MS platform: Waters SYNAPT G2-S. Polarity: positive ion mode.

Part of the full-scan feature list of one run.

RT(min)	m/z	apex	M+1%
8.15	142.050	2.2e3	-
8.15	213.076	1.8e3	-
8.15	124.039	6.3e2	-
8.15	336.105	6.1e2	-
8.15	176.075	5.7e2	-
8.16	116.071	1.5e3	-
8.16	408.179	1.2e3	-
8.16	542.257	8.3e2	-
8.16	365.102	5.2e2	-
8.18	148.060	1.1e3	-
8.18	195.044	1.1e3	-
8.18	360.129	1.0e3	-
8.18	261.146	8.1e2	-
8.18	204.134	7.8e2	-
8.18	347.155	6.7e2	-
8.20	317.171	1.4e3	21
8.20	310.175	1.3e3	23
8.20	302.134	1.1e3	23
8.20	181.108	5.4e2	-
8.22	126.055	2.5e3	-
8.22	342.118	1.6e3	-
8.22	351.176	1.3e3	-
8.22	340.010	9.1e2	-
8.22	324.035	8.6e2	-
8.22	311.124	8.3e2	-
8.22	292.102	7.9e2	-
8.22	300.154	7.6e2	-
8.22	304.174	4.7e2	-
8.22	143.082	4.6e2	-
8.23	319.161	1.7e3	-
8.23	447.091	1.3e3	-
8.23	271.059	1.2e3	-
8.23	258.097	9.9e2	-
8.23	211.144	6.4e2	-
8.23	198.038	5.5e2	-
8.23	276.109	5.0e2	-
8.23	352.187	4.8e2	-
8.25	213.087	1.3e3	-
8.25	295.129	7.7e2	-
8.25	315.085	6.0e2	-
8.27	195.113	1.7e3	-
8.27	786.362	8.0e2	-
8.27	387.226	7.3e2	-
8.27	111.055	6.1e2	-
8.27	241.118	5.5e2	-
8.27	342.201	5.4e2	-
8.27	180.102	5.3e2	-
8.27	115.039	5.2e2	-
8.27	339.152	4.8e2	-
8.28	179.070	1.7e3	-
8.28	458.471	1.6e3	-
8.28	197.081	8.4e2	-
8.28	180.076	6.3e2	-
8.30	210.087	2.5e3	-
8.30	199.060	2.1e3	-
8.30	217.071	1.9e3	-
8.30	110.071	1.5e3	-
8.30	156.077	1.4e3	-
8.30	281.112	1.2e3	-
8.30	212.140	9.9e2	-
8.30	129.066	8.1e2	-
8.30	144.102	7.7e2	-
8.30	164.082	7.1e2	-
8.30	328.186	6.9e2	-
8.30	177.102	5.5e2	-
8.30	203.055	5.3e2	-
8.32	333.166	1.3e3	-
8.32	486.503	9.9e2	-
8.32	244.165	8.2e2	-
8.32	211.091	7.5e2	-
8.32	272.171	6.7e2	-
8.32	309.144	6.4e2	-
8.32	323.127	6.0e2	-
8.32	771.358	5.5e2	-
8.34	439.141	6.8e2	-
8.36	311.123	1.6e3	-
8.36	237.134	1.0e3	-
8.36	455.117	8.2e2	-
8.36	491.080	7.9e2	-
8.36	258.109	5.0e2	-
8.36	324.130	5.0e2	-
8.38	244.140	2.0e3	-
8.38	384.150	1.9e3	-
8.38	223.119	1.7e3	-
8.38	686.200	1.5e3	-
8.38	114.066	1.1e3	-
8.38	166.086	8.4e2	-
8.38	299.125	7.2e2	-
8.38	304.170	7.0e2	-
8.38	140.118	6.9e2	-
8.38	329.061	5.8e2	-
8.38	761.213	5.6e2	-
8.38	611.184	5.3e2	-
8.40	410.166	1.6e3	26
8.40	347.072	1.3e3	-
8.40	376.196	1.2e3	-
8.40	295.103	6.7e2	-
8.40	343.122	6.2e2	-
8.40	320.167	5.5e2	-
8.40	152.070	5.5e2	-
8.40	265.118	5.2e2	-
8.42	325.112	2.2e3	15
8.42	145.050	1.7e3	-
8.42	280.139	9.1e2	-
8.42	343.062	8.6e2	-
8.42	134.045	7.5e2	-
8.42	379.084	5.6e2	-
8.42	285.071	4.8e2	-
8.43	543.131	2.5e3	22
8.43	430.168	1.9e3	21
8.43	240.086	1.8e3	-
8.43	140.034	1.4e3	-
8.43	127.039	1.0e3	-
8.43	122.024	1.0e3	-
8.43	482.149	9.0e2	-
8.43	355.073	7.6e2	-
8.43	323.160	7.3e2	-
8.43	154.086	6.6e2	-
8.43	522.201	6.2e2	-
8.43	503.078	5.9e2	-
8.43	256.092	5.6e2	-
8.45	270.064	2.6e3	-
8.45	432.116	1.1e3	-
8.45	142.050	7.8e2	-
8.45	218.102	7.3e2	-
8.45	292.139	6.1e2	-
8.45	252.054	6.0e2	-
8.47	450.128	9.0e2	-
8.47	324.128	7.3e2	-
8.47	100.039	5.9e2	-
8.47	258.144	5.6e2	-
8.47	297.085	4.8e2	-
8.48	292.135	7.2e2	-
8.48	296.160	7.0e2	-
8.48	475.105	5.6e2	-
8.48	132.077	4.9e2	-
8.50	313.139	2.4e3	-
8.50	232.140	1.1e3	-
8.50	329.145	1.0e3	-
8.50	156.065	9.7e2	-
8.50	421.144	9.1e2	-
8.50	813.373	8.7e2	-
8.50	584.265	7.7e2	-
8.50	426.222	6.6e2	41
8.50	233.113	6.3e2	-
8.50	454.237	4.5e2	-
8.52	162.076	1.3e3	-
8.52	330.082	1.3e3	-
8.52	154.050	9.6e2	-
8.52	473.192	8.7e2	-
8.52	526.196	7.1e2	-
8.52	136.039	5.1e2	-
8.52	312.068	4.9e2	-
8.54	144.065	2.5e3	-
8.54	376.122	1.6e3	-
8.54	330.118	1.5e3	-
8.54	137.060	1.4e3	-
8.54	397.053	1.1e3	-
8.54	381.078	9.0e2	-
8.54	205.051	8.8e2	-
8.54	293.148	4.9e2	-
8.54	494.147	4.5e2	-
8.55	227.139	8.2e2	-
8.55	268.300	7.4e2	-
8.55	313.113	6.0e2	-
8.55	244.082	5.7e2	-
8.55	209.128	5.1e2	-
8.55	315.084	5.0e2	-
8.55	255.107	5.0e2	-
8.57	245.150	1.2e3	-
8.57	623.122	1.2e3	-
8.57	162.112	1.1e3	-
8.57	749.280	8.8e2	-
8.57	204.086	8.8e2	-
8.57	222.079	8.0e2	-
8.57	168.066	7.0e2	-
8.57	487.156	5.2e2	-
8.57	332.155	5.2e2	-
8.57	273.155	4.7e2	-
8.59	232.118	1.9e3	16
8.59	136.062	1.5e3	-
8.59	457.111	9.7e2	-
8.59	184.107	8.3e2	-
8.59	299.132	6.8e2	-
8.59	459.475	6.7e2	-
8.59	208.027	6.0e2	-
8.59	112.076	4.8e2	-
8.60	453.232	2.4e3	-
8.60	141.018	2.2e3	-
8.60	486.502	1.0e3	-
8.60	263.160	9.0e2	-
8.60	353.071	8.1e2	-
8.60	306.115	5.8e2	-
8.60	219.097	5.8e2	-
8.60	199.021	5.7e2	-
8.60	247.043	4.9e2	-
8.63	472.191	2.4e3	-
8.63	252.072	2.0e3	-
8.63	315.129	1.3e3	-
8.63	291.130	7.2e2	-
